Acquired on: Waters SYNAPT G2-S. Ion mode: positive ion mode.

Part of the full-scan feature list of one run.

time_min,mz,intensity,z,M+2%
13.98,313.296,3.9e2,-,-
13.98,991.708,3.7e2,-,-
13.98,881.673,3.5e2,-,-
13.98,965.698,2.6e2,-,-
13.98,843.601,2.4e2,-,-
13.98,821.586,2.3e2,-,-
13.98,604.546,2.9e2,-,-
13.98,1145.784,2.8e2,-,-
13.98,982.698,2.4e2,-,-
13.98,144.089,4.7e2,-,-
13.98,788.591,4.5e2,-,-
13.98,601.526,3.5e2,-,-
13.98,579.542,3.1e2,-,-
13.98,813.543,2.9e2,-,-
13.98,523.482,2.3e2,-,-
13.99,551.515,5.3e2,-,-
13.99,617.522,4.0e2,-,-
13.99,381.270,3.8e2,-,-
13.99,745.450,3.4e2,-,-
13.99,799.561,2.9e2,-,-
13.99,785.579,2.6e2,-,-
13.99,804.590,2.5e2,-,-
13.99,827.595,2.4e2,-,-
13.99,869.714,5.0e2,-,-
13.99,605.490,4.5e2,-,-
13.99,686.558,4.2e2,-,-
13.99,975.696,3.8e2,-,-
13.99,993.720,3.1e2,-,-
13.99,455.360,3.1e2,-,-
13.99,871.579,2.8e2,-,-
13.99,975.750,2.6e2,-,-
13.99,951.697,5.0e2,-,-
13.99,1158.786,4.4e2,-,-
13.99,954.701,4.3e2,-,-
13.99,746.562,4.1e2,-,-
13.99,171.173,3.6e2,-,-
13.99,774.926,3.5e2,-,-
13.99,597.499,3.1e2,-,-
13.99,871.730,3.0e2,-,-
13.99,730.567,2.9e2,-,-
13.99,167.058,2.7e2,-,-
14.00,783.577,4.0e2,1,-
14.00,626.378,3.2e2,-,-
14.00,901.699,3.2e2,-,-
14.00,442.318,3.0e2,-,-
14.00,1007.686,2.8e2,-,-
14.00,750.933,5.0e2,-,-
14.00,817.580,4.8e2,-,-
14.00,748.424,4.4e2,-,-
14.00,738.447,3.9e2,-,-
14.00,914.741,3.6e2,-,-
14.00,810.672,2.8e2,-,-
14.00,957.766,2.8e2,-,-
14.00,573.498,2.5e2,-,-
14.01,797.616,5.1e2,-,-
14.01,341.115,5.1e2,-,-
14.01,969.718,5.1e2,-,-
14.01,599.510,4.7e2,-,-
14.01,945.708,4.6e2,-,-
14.01,139.146,3.6e2,-,-
14.01,368.446,3.4e2,-,-
14.01,393.322,3.2e2,-,-
14.01,983.720,2.9e2,-,-
14.01,631.505,2.5e2,-,-
14.01,619.631,4.8e2,-,-
14.01,927.686,4.3e2,-,-
14.01,945.770,4.3e2,-,-
14.01,808.663,4.3e2,-,-
14.01,1004.325,3.2e2,-,-
14.01,256.285,3.2e2,-,-
14.01,870.721,2.5e2,-,-
14.01,955.742,4.3e2,-,-
14.01,343.316,4.2e2,-,-
14.01,361.386,3.8e2,-,-
14.01,431.408,3.0e2,-,-
14.01,483.382,2.7e2,-,-
14.01,797.640,2.7e2,-,-
14.01,497.410,2.6e2,-,-
14.02,956.721,4.6e2,-,-
14.02,781.673,4.3e2,-,-
14.02,859.576,3.5e2,-,-
14.02,833.557,2.8e2,-,-
14.02,744.946,2.7e2,-,-
14.02,799.573,4.6e2,-,-
14.02,701.534,3.6e2,-,-
14.02,970.727,2.9e2,-,-
14.02,989.662,2.7e2,-,-
14.02,760.927,2.6e2,-,-
14.02,843.620,2.5e2,-,-
14.02,888.561,2.5e2,-,-
14.02,947.683,2.3e2,-,-
14.03,658.521,5.5e2,-,-
14.03,883.683,4.6e2,-,-
14.03,887.720,4.0e2,1,-
14.03,903.715,3.7e2,-,-
14.03,940.683,3.2e2,-,-
14.03,744.452,4.9e2,-,-
14.03,640.629,3.4e2,-,-
14.03,804.604,3.3e2,-,-
14.03,494.582,3.1e2,-,-
14.03,1005.675,3.0e2,-,-
14.03,616.509,3.0e2,-,-
14.03,640.598,2.8e2,-,-
14.03,769.433,2.6e2,-,-
14.03,579.545,2.5e2,-,-
14.03,953.740,5.2e2,-,-
14.03,703.549,4.7e2,-,-
14.03,327.255,4.4e2,-,-
14.03,973.681,3.9e2,-,-
14.03,828.641,3.4e2,-,-
14.03,809.664,3.1e2,-,-
14.03,959.692,3.1e2,-,-
14.03,134.090,3.0e2,-,-
14.03,845.608,3.0e2,-,-
14.03,789.598,2.5e2,-,-
14.03,195.146,2.5e2,-,-
14.03,969.698,2.2e2,-,-
14.04,901.681,3.7e2,-,-
14.04,519.422,3.5e2,-,-
14.04,311.316,2.6e2,-,-
14.04,788.606,5.5e2,-,-
14.04,743.942,5.4e2,-,-
14.04,151.063,2.5e2,-,-
14.04,865.684,2.4e2,-,-
14.04,774.924,2.3e2,-,-
14.05,780.675,5.5e2,-,-
14.05,965.697,3.7e2,-,-
14.05,947.786,3.3e2,-,-
14.05,702.533,3.1e2,-,-
14.05,953.709,3.1e2,-,-
14.05,955.680,3.0e2,-,-
14.05,531.420,2.7e2,-,-
14.06,812.542,4.8e2,-,-
14.06,909.716,4.6e2,-,-
14.06,853.643,3.1e2,-,-
14.06,771.595,2.4e2,-,-
14.06,282.302,5.5e2,-,-
14.06,920.752,3.6e2,-,-
14.06,187.169,3.5e2,-,-
14.06,785.585,3.3e2,1,-
14.06,975.702,3.1e2,-,-
14.06,827.613,2.9e2,-,-
14.06,900.681,2.9e2,-,-
14.07,413.283,5.5e2,-,-
14.07,928.689,5.4e2,-,-
14.07,600.480,4.7e2,-,-
14.07,789.581,2.8e2,-,-
14.07,823.653,2.6e2,-,-
14.07,972.725,4.0e2,-,-
14.07,928.733,3.3e2,-,-
14.07,959.725,3.3e2,-,-
14.07,837.655,3.0e2,-,-
14.07,158.119,3.0e2,-,-
14.07,831.567,2.6e2,-,-
14.08,762.415,5.2e2,-,-
14.08,937.735,5.1e2,-,-
14.08,631.567,4.9e2,-,-
14.08,801.586,4.5e2,-,-
14.08,828.644,4.2e2,-,-
14.08,124.987,3.4e2,-,-
14.08,944.693,3.3e2,-,-
14.08,385.310,2.7e2,-,-
14.08,838.607,2.6e2,-,-
14.08,399.328,2.6e2,-,-
14.08,647.492,2.4e2,-,-
14.08,601.529,5.2e2,-,-
14.08,957.697,4.3e2,-,-
14.08,887.737,4.2e2,-,-
14.08,881.675,4.2e2,-,-
14.08,784.576,3.1e2,-,-
14.08,600.474,2.4e2,-,-
14.08,937.750,2.3e2,-,-
14.08,787.583,5.5e2,1,-
14.08,179.094,5.2e2,-,-
14.08,923.680,4.6e2,-,-
14.08,329.273,4.2e2,-,-
14.08,991.699,3.1e2,-,-
14.08,809.593,2.9e2,-,-
14.08,785.595,2.9e2,-,-
14.08,640.588,2.6e2,-,-
14.09,926.708,5.3e2,-,-
14.09,953.726,4.9e2,-,-
14.09,843.582,3.8e2,-,-
14.09,883.705,3.7e2,-,-
14.09,968.724,3.4e2,-,-
14.09,809.667,3.2e2,-,-
14.09,441.338,2.6e2,-,-
14.09,819.649,2.5e2,-,-
14.09,795.684,2.4e2,-,-
14.09,951.720,2.3e2,-,-
14.09,761.429,2.3e2,-,-
14.09,772.614,4.6e2,-,-
14.09,913.748,4.4e2,-,-
14.09,393.329,3.6e2,-,-
14.09,849.652,3.4e2,-,-
14.09,783.666,3.4e2,-,-
14.09,813.545,3.3e2,-,-
14.09,991.716,2.8e2,-,-
14.09,839.614,2.5e2,-,-
14.09,818.583,2.4e2,-,-
